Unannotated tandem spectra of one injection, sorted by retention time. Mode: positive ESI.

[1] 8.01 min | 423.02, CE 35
230.99 [8]
298.97 [2]
317.02 [7]
327.07 [11]
360.98 [8]
387.02 [3]
404.95 [100]

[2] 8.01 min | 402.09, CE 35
157.35 [37]
205.05 [48]
251.90 [95]
275.98 [86]
287.27 [42]
288.89 [33]
290.88 [100]
356.34 [78]
362.08 [36]
374.87 [33]

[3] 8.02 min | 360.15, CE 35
288.91 [8]
306.67 [10]
324.50 [48]
325.18 [17]
328.14 [20]
331.06 [15]
342.13 [16]
342.89 [29]
345.02 [100]
346.11 [87]

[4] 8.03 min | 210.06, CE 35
175.10 [7]
192.45 [14]
193.11 [100]

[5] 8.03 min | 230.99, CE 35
115.37 [47]
160.35 [49]
171.56 [66]
195.10 [76]
212.25 [43]
213.48 [100]

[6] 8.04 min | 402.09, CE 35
197.45 [25]
205.23 [12]
260.91 [41]
283.90 [35]
296.04 [32]
320.97 [100]
334.28 [15]
339.22 [17]
349.17 [21]
369.38 [15]

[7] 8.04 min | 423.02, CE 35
231.17 [6]
316.93 [8]
327.04 [12]
342.93 [3]
361.04 [7]
386.97 [3]
404.94 [100]

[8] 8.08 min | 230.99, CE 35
92.47 [42]
126.16 [100]
133.44 [21]
159.07 [20]
185.15 [15]
188.90 [11]
195.32 [71]
199.32 [17]
212.13 [11]
212.92 [65]

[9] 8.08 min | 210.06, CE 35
175.14 [7]
192.94 [100]

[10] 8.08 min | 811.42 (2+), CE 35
666.24 [15]
680.37 [43]
722.78 [11]
736.89 [100]
788.53 [20]
1066.49 [5]
1164.50 [7]
1165.50 [15]
1166.62 [5]
1222.60 [7]

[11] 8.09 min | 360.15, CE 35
276.81 [5]
297.12 [6]
324.71 [31]
328.16 [15]
331.09 [21]
342.30 [18]
343.01 [14]
344.07 [9]
345.08 [100]
346.10 [82]

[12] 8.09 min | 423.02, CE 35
231.10 [7]
298.76 [3]
316.93 [9]
326.94 [10]
343.09 [4]
360.98 [10]
386.79 [3]
404.92 [100]

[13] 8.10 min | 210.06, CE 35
175.10 [6]
192.95 [100]

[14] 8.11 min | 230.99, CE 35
90.36 [20]
104.08 [9]
113.99 [10]
135.02 [25]
171.29 [25]
203.05 [17]
211.61 [16]
212.22 [43]
213.04 [100]
213.81 [37]

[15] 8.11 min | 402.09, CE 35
175.04 [43]
251.26 [62]
300.05 [100]
306.63 [54]
327.13 [44]
334.43 [56]
342.08 [99]
352.66 [45]
383.97 [83]
385.07 [72]

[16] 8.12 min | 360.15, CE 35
198.14 [6]
253.94 [5]
288.90 [6]
324.29 [27]
325.01 [21]
328.00 [24]
331.17 [8]
342.56 [43]
345.16 [100]
346.07 [70]

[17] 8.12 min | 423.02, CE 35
231.07 [7]
299.10 [2]
317.04 [8]
326.99 [9]
342.96 [4]
361.05 [7]
386.94 [4]
404.98 [100]

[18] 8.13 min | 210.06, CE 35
174.99 [7]
192.93 [100]

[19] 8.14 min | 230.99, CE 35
101.96 [19]
134.36 [40]
139.22 [44]
186.90 [42]
188.32 [22]
189.39 [59]
195.29 [43]
203.19 [25]
213.21 [100]
214.20 [33]

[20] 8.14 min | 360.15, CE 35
297.34 [5]
319.42 [4]
324.92 [39]
328.19 [20]
331.03 [7]
342.28 [19]
342.98 [19]
344.29 [8]
345.07 [73]
346.13 [100]

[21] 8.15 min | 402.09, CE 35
175.34 [19]
259.13 [20]
287.26 [23]
312.07 [37]
321.06 [100]
331.27 [32]
345.03 [17]
370.22 [22]
376.82 [47]
384.65 [66]

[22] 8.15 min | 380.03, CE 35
311.89 [100]

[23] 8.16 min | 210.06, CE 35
175.09 [7]
192.98 [100]

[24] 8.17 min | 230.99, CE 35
109.92 [16]
158.97 [24]
160.40 [16]
170.51 [100]
175.19 [12]
185.18 [48]
202.23 [20]
203.18 [57]
213.25 [32]
213.94 [65]

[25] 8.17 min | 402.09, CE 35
164.42 [6]
205.00 [5]
233.26 [4]
241.54 [10]
321.00 [100]
340.53 [9]
348.85 [4]
366.97 [19]
383.79 [21]
393.81 [27]

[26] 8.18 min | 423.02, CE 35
230.99 [7]
298.97 [3]
316.99 [13]
319.12 [2]
327.15 [15]
343.05 [4]
361.07 [11]
386.86 [2]
404.98 [100]

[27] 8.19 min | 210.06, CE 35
175.05 [6]
192.96 [100]

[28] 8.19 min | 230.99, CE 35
135.37 [50]
160.30 [21]
168.98 [56]
171.36 [60]
186.85 [68]
195.39 [23]
198.03 [25]
212.13 [45]
213.04 [100]
213.83 [30]

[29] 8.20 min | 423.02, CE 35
231.08 [6]
317.01 [10]
327.04 [10]
342.99 [3]
361.04 [7]
386.99 [4]
404.91 [100]

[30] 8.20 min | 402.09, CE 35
147.34 [33]
190.26 [42]
205.39 [16]
213.03 [16]
321.15 [100]
355.24 [36]
356.93 [32]
360.15 [18]
373.89 [30]
388.08 [18]

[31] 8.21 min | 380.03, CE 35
311.89 [100]

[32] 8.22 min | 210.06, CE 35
174.96 [6]
192.91 [100]

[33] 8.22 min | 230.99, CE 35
125.34 [59]
130.39 [28]
159.22 [45]
169.03 [38]
184.30 [45]
187.31 [58]
212.13 [92]
213.26 [100]
214.26 [40]
215.37 [55]

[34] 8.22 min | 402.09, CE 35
145.25 [16]
190.31 [8]
255.31 [11]
290.21 [9]
291.10 [100]
300.02 [31]
305.52 [30]
312.22 [58]
331.43 [17]
356.17 [11]

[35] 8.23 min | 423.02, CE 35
231.12 [6]
317.00 [9]
327.06 [9]
342.98 [3]
361.05 [8]
387.02 [3]
405.01 [100]

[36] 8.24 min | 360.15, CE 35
297.15 [7]
317.18 [5]
324.65 [26]
328.11 [19]
331.02 [18]
342.12 [7]
342.99 [12]
344.07 [6]
345.10 [94]
346.03 [100]

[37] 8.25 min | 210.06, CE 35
175.13 [6]
192.94 [100]

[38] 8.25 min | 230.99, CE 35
127.05 [22]
146.97 [21]
169.41 [30]
179.87 [19]
196.12 [31]
198.93 [100]
203.23 [39]
212.31 [23]
213.49 [24]
214.48 [22]

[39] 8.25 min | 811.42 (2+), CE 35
666.19 [15]
680.34 [54]
722.77 [8]
736.92 [100]
788.46 [17]
793.60 [10]
1066.46 [8]
1164.53 [8]
1165.61 [20]
1222.47 [7]

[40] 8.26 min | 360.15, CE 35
163.18 [4]
301.07 [4]
324.93 [12]
328.15 [19]
329.18 [6]
331.10 [13]
342.09 [8]
342.72 [7]
345.05 [100]
346.13 [89]

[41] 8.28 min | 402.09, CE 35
205.14 [55]
253.47 [57]
275.27 [29]
324.87 [54]
359.50 [60]
365.66 [100]
366.61 [94]
377.05 [59]
388.25 [58]
392.99 [31]

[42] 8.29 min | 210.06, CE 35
175.02 [6]
193.04 [100]

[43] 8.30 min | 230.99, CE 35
81.42 [19]
104.25 [31]
126.29 [35]
141.32 [31]
146.97 [81]
151.23 [32]
164.41 [31]
171.27 [35]
203.33 [52]
213.05 [100]

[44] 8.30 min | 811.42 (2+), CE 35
666.38 [14]
680.47 [61]
722.73 [12]
727.94 [7]
736.88 [100]
788.26 [14]
788.97 [7]
793.58 [13]
1164.48 [8]
1165.49 [17]

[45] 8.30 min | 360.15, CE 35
263.92 [4]
271.01 [4]
297.23 [8]
324.32 [11]
328.05 [31]
328.94 [3]
331.08 [11]
342.95 [8]
345.09 [100]
346.12 [74]

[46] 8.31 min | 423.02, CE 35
231.07 [7]
316.98 [9]
327.06 [9]
343.00 [4]
361.11 [9]
387.00 [3]
404.97 [100]

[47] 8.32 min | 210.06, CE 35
175.04 [5]
192.93 [100]

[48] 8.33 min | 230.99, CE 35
71.34 [7]
121.33 [15]
130.29 [15]
141.34 [13]
175.07 [7]
184.34 [24]
186.15 [13]
189.38 [16]
213.20 [100]
214.03 [8]

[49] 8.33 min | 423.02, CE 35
231.03 [7]
316.89 [10]
318.87 [2]
327.10 [9]
343.05 [6]
361.03 [7]
386.94 [3]
404.94 [100]

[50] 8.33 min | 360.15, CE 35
180.12 [3]
288.30 [3]
324.20 [14]
325.08 [12]
328.15 [23]
331.06 [15]
342.10 [8]
342.98 [15]
345.08 [100]
346.19 [61]

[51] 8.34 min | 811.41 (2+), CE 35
666.41 [13]
680.22 [41]
680.95 [8]
722.83 [14]
736.90 [100]
788.27 [11]
788.92 [7]
793.64 [6]
1164.56 [7]
1165.49 [15]

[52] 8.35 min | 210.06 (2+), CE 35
175.06 [6]
192.93 [100]

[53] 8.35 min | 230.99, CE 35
107.20 [18]
132.23 [75]
186.27 [60]
198.81 [52]
200.17 [38]
202.31 [25]
202.94 [21]
203.58 [78]
212.40 [73]
213.42 [100]

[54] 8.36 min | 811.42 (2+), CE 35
666.19 [14]
680.26 [57]
680.98 [14]
722.77 [17]
736.74 [100]
737.39 [37]
788.33 [19]
1066.46 [10]
1164.44 [10]
1165.51 [22]

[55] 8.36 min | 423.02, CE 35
230.97 [8]
299.02 [3]
317.00 [5]
319.07 [2]
327.07 [13]
342.99 [4]
361.04 [7]
387.00 [3]
404.92 [100]

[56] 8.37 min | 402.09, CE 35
177.23 [33]
300.30 [42]
306.02 [100]
321.15 [43]
330.05 [46]
356.20 [40]
370.09 [48]
383.08 [89]
384.22 [74]
392.88 [73]

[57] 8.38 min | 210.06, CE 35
175.07 [7]
192.94 [100]

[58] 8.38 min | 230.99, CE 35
137.41 [17]
139.11 [17]
144.56 [13]
150.77 [25]
171.43 [10]
199.02 [100]
202.06 [16]
203.11 [18]
213.21 [53]
214.41 [16]

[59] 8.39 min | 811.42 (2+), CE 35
666.16 [13]
680.23 [47]
681.00 [12]
722.73 [10]
736.90 [100]
788.31 [13]
793.57 [8]
1164.50 [8]
1165.49 [12]
1222.52 [7]

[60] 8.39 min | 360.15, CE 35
288.93 [8]
306.99 [9]
324.68 [42]
325.35 [10]
328.21 [28]
331.10 [23]
342.25 [12]
342.90 [26]
345.01 [96]
346.18 [100]

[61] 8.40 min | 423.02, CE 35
231.02 [4]
317.01 [8]
327.01 [13]
342.96 [3]
360.96 [10]
386.91 [3]
404.98 [100]

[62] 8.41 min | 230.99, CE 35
109.33 [36]
111.23 [23]
131.24 [25]
142.81 [25]
155.39 [20]
172.04 [41]
189.03 [94]
199.08 [65]
212.24 [100]
213.10 [75]

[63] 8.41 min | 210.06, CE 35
175.04 [6]
192.93 [100]

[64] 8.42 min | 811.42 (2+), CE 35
666.34 [18]
680.22 [60]
680.99 [13]
723.00 [14]
736.76 [100]
737.48 [36]
788.49 [24]
794.09 [9]
1164.53 [9]
1165.51 [17]

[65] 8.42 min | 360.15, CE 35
289.09 [14]
297.11 [14]
324.07 [21]
324.93 [39]
328.25 [24]
331.03 [18]
342.38 [36]
343.13 [34]
345.18 [95]
346.17 [100]

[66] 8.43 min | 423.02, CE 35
230.96 [6]
316.93 [9]
327.02 [13]
342.94 [3]
360.99 [8]
405.00 [100]

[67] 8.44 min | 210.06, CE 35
175.03 [5]
192.94 [100]

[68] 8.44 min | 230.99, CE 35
109.30 [21]
127.36 [71]
140.21 [22]
185.14 [19]
187.35 [90]
189.54 [32]
199.24 [60]
201.91 [49]
212.14 [81]
213.11 [100]

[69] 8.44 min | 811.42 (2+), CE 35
666.18 [11]
680.22 [42]
680.95 [12]
722.79 [13]
736.88 [100]
788.33 [12]
793.58 [7]
1066.45 [5]
1164.52 [6]
1165.56 [14]

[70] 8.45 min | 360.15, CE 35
276.51 [4]
306.77 [6]
324.74 [35]
328.15 [24]
331.14 [31]
342.20 [10]
343.01 [24]
345.10 [100]
346.22 [98]
351.05 [5]

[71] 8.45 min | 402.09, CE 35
260.33 [27]
278.01 [45]
298.97 [35]
321.20 [100]
322.29 [67]
325.44 [21]
365.75 [83]
383.29 [72]
384.10 [82]
384.78 [29]

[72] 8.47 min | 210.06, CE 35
175.00 [6]
192.90 [100]

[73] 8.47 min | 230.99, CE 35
130.23 [29]
159.07 [20]
162.09 [18]
176.16 [19]
191.41 [16]
194.14 [16]
195.12 [23]
202.04 [32]
203.10 [47]
213.17 [100]

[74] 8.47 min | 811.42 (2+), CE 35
666.18 [15]
680.15 [48]
680.89 [16]
722.68 [13]
736.30 [30]
737.00 [100]
788.23 [17]
793.53 [10]
1164.53 [10]
1165.51 [16]

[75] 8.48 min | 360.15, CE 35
288.95 [9]
297.48 [12]
324.23 [15]
324.91 [34]
327.99 [14]
331.07 [22]
341.86 [10]
342.79 [29]
345.09 [100]
346.16 [69]

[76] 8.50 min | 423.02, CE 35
231.16 [6]
317.02 [10]
326.89 [8]
343.00 [2]
360.96 [9]
386.91 [2]
404.92 [100]

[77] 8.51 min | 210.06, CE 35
175.05 [7]
192.95 [100]

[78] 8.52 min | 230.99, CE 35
131.47 [18]
133.37 [34]
159.38 [35]
161.38 [49]
185.15 [18]
201.18 [29]
203.31 [39]
212.12 [36]
213.15 [100]
214.31 [34]

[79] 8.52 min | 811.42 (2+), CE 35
666.27 [15]
679.79 [11]
680.45 [57]
723.01 [14]
736.75 [100]
737.45 [29]
788.52 [25]
793.67 [11]
1165.51 [16]
1222.62 [9]

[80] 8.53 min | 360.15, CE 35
263.81 [7]
306.84 [10]
324.46 [25]
325.06 [20]
328.02 [14]
331.23 [11]
342.04 [9]
342.73 [14]
345.09 [100]
346.13 [77]

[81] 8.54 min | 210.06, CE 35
175.03 [6]
192.94 [100]

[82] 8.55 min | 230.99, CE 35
102.58 [27]
161.25 [17]
183.16 [17]
187.11 [100]
194.47 [19]
195.18 [21]
201.23 [29]
213.31 [72]
214.40 [31]
222.21 [23]

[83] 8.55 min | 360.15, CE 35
288.73 [13]
324.35 [49]
324.98 [66]
328.20 [13]
331.03 [11]
342.38 [52]
343.16 [21]
344.50 [13]
345.17 [99]
346.16 [100]

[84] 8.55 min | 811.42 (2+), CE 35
666.50 [15]
680.34 [64]
722.81 [13]
736.76 [100]
737.46 [28]
788.47 [22]
793.61 [10]
1164.60 [10]
1165.50 [21]
1222.57 [7]

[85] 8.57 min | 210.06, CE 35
175.08 [7]
192.95 [100]

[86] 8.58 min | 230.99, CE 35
126.35 [61]
156.35 [56]
165.28 [39]
184.20 [31]
185.11 [46]
186.14 [26]
187.08 [83]
199.28 [33]
202.88 [34]
213.17 [100]

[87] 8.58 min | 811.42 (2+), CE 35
666.47 [18]
680.24 [61]
680.98 [17]
722.89 [17]
736.80 [100]
737.49 [38]
788.37 [16]
793.93 [14]
1164.55 [9]
1165.52 [19]

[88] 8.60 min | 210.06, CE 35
175.07 [6]
192.99 [100]

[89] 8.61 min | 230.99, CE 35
129.28 [31]
171.16 [60]
174.87 [22]
185.08 [58]
187.06 [22]
188.89 [34]
202.31 [72]
212.25 [44]
213.24 [100]
213.95 [60]

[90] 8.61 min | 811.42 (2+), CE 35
666.25 [11]
679.83 [12]
680.49 [36]
723.00 [12]
736.87 [100]
788.54 [16]
793.63 [9]
1066.44 [7]
1165.54 [15]
1222.55 [8]

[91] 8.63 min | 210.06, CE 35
175.11 [5]
192.92 [100]

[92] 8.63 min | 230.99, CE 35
109.31 [20]
126.46 [39]
143.10 [24]
154.38 [30]
185.16 [36]
187.15 [100]
199.05 [28]
208.15 [31]
213.15 [68]
213.95 [40]

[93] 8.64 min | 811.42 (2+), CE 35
666.22 [13]
680.22 [54]
681.07 [11]
722.84 [10]
736.33 [15]
736.97 [100]
788.49 [20]
793.60 [9]
1164.45 [7]
1165.51 [18]

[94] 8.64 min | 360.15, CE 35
272.03 [8]
306.63 [7]
324.82 [26]
328.13 [27]
329.29 [5]
331.04 [10]
342.05 [10]
343.01 [16]
345.04 [100]
346.11 [76]

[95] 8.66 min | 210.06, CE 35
175.07 [6]
192.93 [100]

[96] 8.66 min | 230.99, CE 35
140.16 [33]
184.03 [27]
185.17 [43]
187.21 [21]
195.07 [27]
200.18 [57]
212.55 [66]
213.31 [100]
214.23 [48]
216.07 [35]

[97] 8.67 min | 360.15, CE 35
198.04 [5]
271.45 [7]
275.86 [6]
324.63 [41]
328.12 [26]
331.12 [16]
342.11 [9]
342.98 [19]
345.04 [88]
346.09 [100]

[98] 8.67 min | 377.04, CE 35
308.01 [33]
308.98 [100]

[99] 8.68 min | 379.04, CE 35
309.98 [32]
310.96 [100]

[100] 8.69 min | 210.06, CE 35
175.01 [6]
192.92 [100]

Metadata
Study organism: Spinacia oleracea
MS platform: LTQ-FT (Thermo Fisher Scientific)
Sample: cultivar: Kanaji; organism: Spinacia oleracea; tissue: leaf
Project: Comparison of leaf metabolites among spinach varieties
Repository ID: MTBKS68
